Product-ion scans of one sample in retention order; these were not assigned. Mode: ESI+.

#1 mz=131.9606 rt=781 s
Ion m/z	Abundance
86.0960	6
121.9654	100
131.9577	19

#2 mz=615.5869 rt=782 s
Ion m/z	Abundance
80.9460	5
135.9708	4
184.0331	4
244.0876	3
279.1253	4
311.1469	4
317.1474	4
334.2177	4
445.7919	5
451.2810	5
472.9628	5
497.3926	4
613.2942	4
615.5793	100

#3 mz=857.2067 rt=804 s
Ion m/z	Abundance
231.1126	4
281.0514	5
285.0093	5
288.0059	9
299.0616	7
357.0789	9
359.0371	5
371.0938	7
373.0908	5
432.0970	7
510.3059	5
842.6404	5
855.2065	100
857.2070	71

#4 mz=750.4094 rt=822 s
Ion m/z	Abundance
331.1463	4
387.2086	6
693.3497	7
694.3533	5
695.3525	6
709.3837	100
710.3847	46
711.3834	44
712.3806	16

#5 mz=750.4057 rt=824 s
Ion m/z	Abundance
333.0690	3
693.3441	9
694.3516	6
695.3425	5
709.3802	100
710.3816	48
711.3806	48
712.3789	17
713.3793	4
750.4080	4

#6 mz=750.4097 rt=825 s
Ion m/z	Abundance
331.1472	4
487.1854	3
693.3505	8
694.3548	6
695.3524	4
709.3815	100
710.3847	38
711.3823	43
712.3832	17

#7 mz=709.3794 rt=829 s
Ion m/z	Abundance
219.0869	7
241.0340	7
295.1441	10
301.0385	8
315.2825	9
373.1838	9
408.1834	8
524.3152	7
591.3907	7
631.4297	8
653.3183	8
693.3499	10
695.3470	14
709.3844	100

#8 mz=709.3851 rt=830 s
Ion m/z	Abundance
147.1152	9
237.0713	13
255.1280	13
331.1320	14
337.0553	10
345.2746	9
354.1940	13
387.2043	12
467.0649	9
487.7017	9
693.3393	14
694.3403	11
695.3519	17
709.3806	100

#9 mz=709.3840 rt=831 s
Ion m/z	Abundance
93.0706	11
147.0999	13
190.1027	9
190.8916	13
207.1154	13
219.0939	10
237.0378	12
269.1070	10
308.8737	10
407.1483	10
693.3435	44
694.3598	16
696.3466	10
709.3829	100

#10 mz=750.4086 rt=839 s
Ion m/z	Abundance
219.0910	3
315.0544	4
334.0900	3
431.1280	3
653.3167	4
693.3459	6
694.3478	4
695.3455	3
709.3790	100
710.3809	41
711.3789	61
712.3798	17

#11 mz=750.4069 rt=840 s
Ion m/z	Abundance
148.0453	6
219.0970	6
221.0640	6
331.1455	8
471.1410	10
471.1732	7
547.2916	5
623.4972	6
693.3444	16
694.3477	6
709.3817	100
710.3832	38
711.3812	58
712.3670	16

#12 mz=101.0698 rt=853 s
Ion m/z	Abundance
100.1107	9
100.9482	8
101.0489	10
101.0703	100

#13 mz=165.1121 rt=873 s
Ion m/z	Abundance
80.9534	8
83.0576	14
124.0875	21
125.0692	19
126.0838	7
147.0933	6
148.0848	19
149.0656	6
165.1151	100

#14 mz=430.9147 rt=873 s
Ion m/z	Abundance
87.9783	7
90.9758	7
158.9652	27
226.9510	100
233.0004	4
238.9903	5
258.9808	7
267.1018	6
268.0619	9
285.1292	6
294.9381	10
299.1351	7
382.9039	6

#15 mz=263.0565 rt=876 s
Ion m/z	Abundance
121.9666	24
131.9604	7
141.9728	9
144.9832	34
146.9834	8
162.9911	10
181.0013	100
182.0087	8
183.0014	19
190.9961	14
204.0208	36
205.0207	8
206.0159	21
263.0575	17

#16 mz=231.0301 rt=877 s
Ion m/z	Abundance
148.9773	85
149.9695	7
150.9752	18
158.9757	9
160.9675	23
170.9608	6
171.9934	100
173.9927	12
174.1019	11
181.0005	14
189.0263	9
192.0251	5
207.8775	9
231.0329	8

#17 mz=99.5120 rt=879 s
Ion m/z	Abundance
78.9978	9
88.0041	48
89.0008	24
91.9665	7
97.0084	100
98.0058	29

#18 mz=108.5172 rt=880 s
Ion m/z	Abundance
79.9930	9
80.9371	9
88.0037	7
97.0121	42
98.0123	100
98.9515	42
101.0076	9

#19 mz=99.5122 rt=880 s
Ion m/z	Abundance
78.9987	7
88.0047	36
89.0038	10
97.0095	100
98.0069	19

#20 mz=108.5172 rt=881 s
Ion m/z	Abundance
80.9283	33
87.0020	38
88.0036	20
93.0070	14
96.0008	11
97.0096	76
98.0151	100
98.9416	16
99.0330	6
106.0124	16

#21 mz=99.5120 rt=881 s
Ion m/z	Abundance
74.9361	7
79.9963	3
88.0035	50
89.0011	22
97.0086	100
97.1286	4
98.0071	39

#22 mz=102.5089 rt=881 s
Ion m/z	Abundance
79.0193	22
80.9934	11
88.0236	77
88.0673	11
90.0013	9
91.0003	100
91.9403	9
92.0003	54
97.0264	54
99.0056	33
100.0056	43
100.0345	8
100.0996	6
101.0037	28

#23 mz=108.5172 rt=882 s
Ion m/z	Abundance
77.9986	24
82.9272	3
86.0060	16
87.0038	100
90.9466	8
95.9873	9
96.0094	83
98.0133	45
98.9448	14
103.0187	8
105.0157	22
105.9357	5

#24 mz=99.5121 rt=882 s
Ion m/z	Abundance
81.0431	4
87.0027	40
88.0030	51
88.0219	10
88.1044	6
89.0016	17
90.9514	6
92.9512	7
96.0094	8
97.0091	100
98.0077	22

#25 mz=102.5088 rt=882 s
Ion m/z	Abundance
74.9365	4
79.0178	45
87.8728	4
88.0225	100
90.0176	13
91.0008	31
91.9993	5
97.0285	62
97.0993	3
98.9431	5
99.0002	5
99.8968	4
100.0069	6

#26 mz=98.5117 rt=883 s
Ion m/z	Abundance
77.9927	5
78.0064	4
83.9980	3
85.9986	3
87.0033	83
88.0050	3
95.0050	4
95.0187	4
96.0094	100
97.0091	39

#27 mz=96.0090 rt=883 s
Ion m/z	Abundance
83.9941	12
86.0055	10
92.9996	100

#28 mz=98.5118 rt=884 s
Ion m/z	Abundance
77.9993	5
86.0064	5
87.0040	100
88.0046	5
95.0118	5
96.0091	98
97.0084	37

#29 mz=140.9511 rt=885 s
Ion m/z	Abundance
84.0491	6
84.9597	9
88.9351	6
90.9523	8
96.9711	9
98.9747	27
102.9666	7
113.9632	12
115.9661	8
131.9480	5
131.9756	10
134.9969	11
136.9495	6
140.9508	100

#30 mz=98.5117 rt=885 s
Ion m/z	Abundance
87.0039	98
88.0221	5
95.0118	8
96.0084	100
97.0093	17

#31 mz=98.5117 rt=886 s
Ion m/z	Abundance
77.9978	12
86.0055	5
87.0037	100
88.0042	7
95.0119	4
96.0085	90
97.0106	14

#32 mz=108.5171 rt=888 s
Ion m/z	Abundance
77.9981	5
82.9975	6
86.0064	5
87.0034	76
95.0123	7
95.0706	5
96.0092	100
97.0285	43
98.0275	6
98.9500	7
101.0263	6
104.9944	6
105.0131	9
106.0327	18

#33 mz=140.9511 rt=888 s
Ion m/z	Abundance
85.9456	9
88.9448	7
98.9750	31
100.9433	4
113.9637	8
116.9877	6
117.9441	6
130.0316	5
130.8808	4
130.9704	5
131.9494	14
131.9729	13
135.0006	8
140.9513	100

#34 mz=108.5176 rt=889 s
Ion m/z	Abundance
76.9991	4
77.9988	15
86.0062	37
87.0049	100
87.0355	4
89.0108	5
89.9498	4
95.0094	22
96.0087	58
97.0274	20
98.0158	19
99.0132	6
105.0119	9
106.0311	20

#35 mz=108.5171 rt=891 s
Ion m/z	Abundance
78.0006	10
82.9997	5
84.0154	5
86.0069	4
87.0034	100
87.1025	5
90.9461	11
95.0108	9
96.0093	57
97.0302	7
97.9519	4
97.9909	4
105.0151	12
106.0335	14

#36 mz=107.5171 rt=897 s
Ion m/z	Abundance
77.9991	10
86.0049	9
86.9767	4
87.0042	100
90.9487	4
96.0089	22
99.9470	7

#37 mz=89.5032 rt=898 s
Ion m/z	Abundance
77.9992	17
86.0036	8
87.0041	100

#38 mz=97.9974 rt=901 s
Ion m/z	Abundance
77.9995	13
86.0085	13
87.0048	100
87.8941	4
88.0060	5
88.9539	4
90.9480	16
91.9477	4
96.0076	31

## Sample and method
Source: Citrus medica
Instrument: maXis 4G
Strain: Citron
Material: leaf
Extract: ethanol
Dataset: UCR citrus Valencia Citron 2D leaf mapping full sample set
